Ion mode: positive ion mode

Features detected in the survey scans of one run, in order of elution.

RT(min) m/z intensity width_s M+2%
12.20 1015.738 5.1e4 15 -
12.20 628.582 3.8e4 7 -
12.20 285.244 3.0e4 33 -
12.20 654.642 2.9e4 15 -
12.20 780.643 2.9e4 26 -
12.20 627.562 2.7e4 17 -
12.20 635.593 2.6e4 12 -
12.20 623.504 2.5e4 18 -
12.20 664.662 2.3e4 8 -
12.23 831.700 1.7e5 13 18
12.23 764.718 2.6e4 16 -
12.23 1053.839 2.5e4 31 34
12.26 799.673 9.8e4 15 -
12.26 894.685 8.1e4 13 19
12.26 773.657 8.0e4 13 22
12.26 1219.809 3.7e4 15 30
12.26 1078.720 3.4e4 13 -
12.28 662.685 8.5e4 15 17
12.28 1197.826 2.9e4 13 -
12.31 535.548 5.3e4 20 -
12.31 746.613 4.8e4 16 -
12.31 519.528 4.2e4 48 -
12.31 584.564 3.7e4 23 -
12.31 845.656 3.0e4 10 -
12.34 562.557 6.5e4 13 -
12.34 641.620 4.2e4 20 -
12.34 640.476 4.0e4 13 -
12.34 695.591 3.6e4 18 -
12.34 355.323 2.3e4 13 -
12.37 548.555 6.9e4 20 -
12.37 566.555 6.0e4 15 -
12.37 588.575 5.2e4 15 -
12.37 547.568 4.5e4 66 -
12.37 1145.829 4.2e4 30 -
12.39 656.694 8.9e4 13 -
12.39 620.601 8.2e4 18 -
12.39 535.512 6.9e4 25 -
12.39 902.745 6.1e4 13 24
12.39 856.633 3.5e4 16 30
12.39 569.222 3.5e4 16 -
12.39 603.579 3.1e4 35 -
12.39 710.639 3.1e4 25 -
12.42 707.634 1.9e5 11 21
12.42 664.628 1.5e5 16 -
12.42 866.674 1.2e5 13 25
12.42 803.669 8.5e4 16 -
12.42 844.692 7.2e4 15 -
12.42 671.566 3.7e4 15 -
12.42 829.683 3.2e4 23 -
12.42 604.579 2.8e4 23 -
12.42 602.588 2.7e4 66 -
12.42 751.628 2.6e4 31 -
12.42 751.574 2.5e4 16 -
12.45 748.626 8.8e4 15 22
12.45 721.600 6.7e4 16 23
12.45 369.342 5.6e4 13 -
12.45 624.596 4.9e4 15 -
12.45 802.657 3.3e4 10 -
12.45 585.572 3.3e4 25 -
12.45 588.540 3.3e4 23 -
12.45 632.567 3.2e4 38 -
12.45 672.569 2.8e4 12 -
12.45 688.638 2.7e4 35 -
12.45 688.592 2.6e4 15 -
12.45 850.700 2.3e4 16 39
12.48 668.625 7.0e4 18 -
12.48 757.671 3.8e4 18 40
12.48 772.626 3.3e4 18 -
12.48 519.483 3.1e4 13 -
12.48 773.634 2.6e4 13 -
12.48 596.597 2.4e4 15 -
12.48 587.571 2.4e4 40 -
12.50 540.539 1.4e5 13 14
12.50 561.529 1.2e5 21 -
12.50 680.623 1.0e5 15 -
12.50 562.532 7.5e4 18 -
12.50 551.507 5.3e4 13 -
12.50 341.307 5.2e4 20 -
12.50 1146.833 3.3e4 30 -
12.50 662.612 3.0e4 43 -
12.50 650.617 2.6e4 16 -
12.50 607.602 2.6e4 15 -
12.50 712.667 2.5e4 10 48
12.50 605.590 2.4e4 16 -
12.53 438.506 2.7e4 38 -
12.53 676.589 2.6e4 17 -
12.56 636.596 7.0e4 16 -
12.56 842.635 5.4e4 12 -
12.56 548.562 3.1e4 55 -
12.56 835.695 2.9e4 16 -
12.56 551.541 2.8e4 28 -
12.56 567.549 2.4e4 8 -
12.59 492.481 1.3e5 15 9
12.59 573.492 3.6e4 18 -
12.61 994.738 1.7e5 15 -
12.61 533.542 3.9e4 30 -
12.61 627.548 3.5e4 28 -
12.61 737.612 2.6e4 20 -
12.61 704.564 2.3e4 15 -
12.64 774.642 2.7e4 23 -
12.64 297.281 2.5e4 13 -
12.64 694.674 2.4e4 41 -
12.64 602.567 2.3e4 23 -
12.70 578.529 3.0e4 13 -
12.72 802.680 1.1e5 17 -
12.72 622.617 9.8e4 17 21
12.72 572.610 9.0e4 13 -
12.72 584.544 8.7e4 17 -
12.72 572.694 7.7e4 8 -
12.72 860.735 7.3e4 15 22
12.72 594.527 4.7e4 17 -
12.72 644.565 3.9e4 18 -
12.72 586.567 3.8e4 31 -
12.72 837.690 2.8e4 26 -
12.72 804.685 2.4e4 15 -
12.75 204.088 1.8e5 20 -
12.75 496.512 1.3e5 15 8
12.75 666.643 1.2e5 17 -
12.75 630.597 1.0e5 17 22
12.75 186.077 1.0e5 18 -
12.75 686.640 9.3e4 12 -
12.75 366.195 5.0e4 17 -
12.75 366.219 3.2e4 13 -
12.75 138.055 3.2e4 20 -
12.75 1144.080 2.3e4 10 -
12.78 706.426 2.7e4 17 -
12.78 868.668 2.4e4 22 -
12.81 870.666 5.6e4 15 23
12.81 454.295 5.2e4 15 -
12.81 436.285 2.8e4 15 -
12.81 695.635 2.4e4 18 -
12.81 809.613 2.3e4 25 -
12.83 730.579 5.0e4 15 25
12.86 712.685 4.2e4 15 -
12.86 775.673 3.4e4 17 34
12.89 698.634 8.5e4 17 -
12.89 582.586 5.2e4 15 14
12.89 1076.475 4.0e4 13 -
12.92 648.539 2.5e4 13 -
12.94 994.738 1.8e5 13 21
12.94 1016.720 8.2e4 12 25
12.94 577.523 6.1e4 16 -
12.94 1203.940 5.3e4 15 33
12.94 545.506 4.3e4 21 -
12.94 720.597 3.9e4 16 -
12.94 752.717 3.3e4 16 28
12.94 1167.868 2.4e4 15 40
12.94 1032.689 2.4e4 12 -
12.97 465.397 1.0e5 26 -
12.97 1127.876 7.4e4 33 33
13.00 544.512 3.8e4 36 -
13.00 500.486 2.6e4 13 -
13.03 626.610 1.5e5 16 -
13.03 819.700 1.1e5 13 19
13.03 632.508 6.6e4 13 15
13.03 696.690 4.3e4 13 -
13.03 678.679 4.1e4 13 -
13.03 608.600 2.5e4 25 -
13.05 668.655 3.6e4 33 -
13.05 809.662 3.5e4 18 -
13.05 835.675 3.2e4 20 -
13.05 954.730 3.2e4 13 -
13.05 1109.470 3.1e4 13 -
13.08 612.597 1.7e5 13 13
13.08 782.655 1.5e5 13 20
13.08 778.733 1.3e5 15 -
13.08 1235.908 1.2e5 13 38
13.08 790.637 7.9e4 13 23
13.08 536.508 4.3e4 20 -
13.08 1038.764 3.8e4 15 25
13.08 1233.824 3.4e4 13 32
13.08 858.722 2.8e4 18 -
13.08 537.505 2.7e4 45 -
13.11 598.563 5.4e4 13 -
13.11 594.586 4.8e4 15 -
13.11 1211.842 4.3e4 15 41
13.11 1199.838 3.9e4 20 40
13.11 102.092 2.4e4 426 -
13.11 1034.417 2.3e4 13 -
13.14 644.599 7.7e4 16 -
13.16 642.589 1.7e5 23 -
13.16 854.674 1.2e5 10 21
13.16 630.561 3.9e4 15 -
13.16 697.581 3.0e4 10 -
13.16 558.564 3.0e4 13 -
13.16 714.607 2.9e4 12 -
13.19 832.692 1.4e5 10 19
13.19 489.517 7.5e4 17 -
13.19 369.341 6.0e4 10 -
13.19 890.745 5.4e4 10 25
13.19 718.712 5.0e4 12 -
13.19 618.587 3.0e4 21 -
13.19 838.699 2.9e4 13 -
13.19 584.579 2.8e4 13 -
13.19 679.653 2.3e4 7 -
13.22 620.601 1.3e5 18 -
13.22 817.684 9.4e4 12 -
13.22 1229.851 9.1e4 13 35
13.22 678.605 8.8e4 10 24
13.22 793.493 7.9e4 17 17
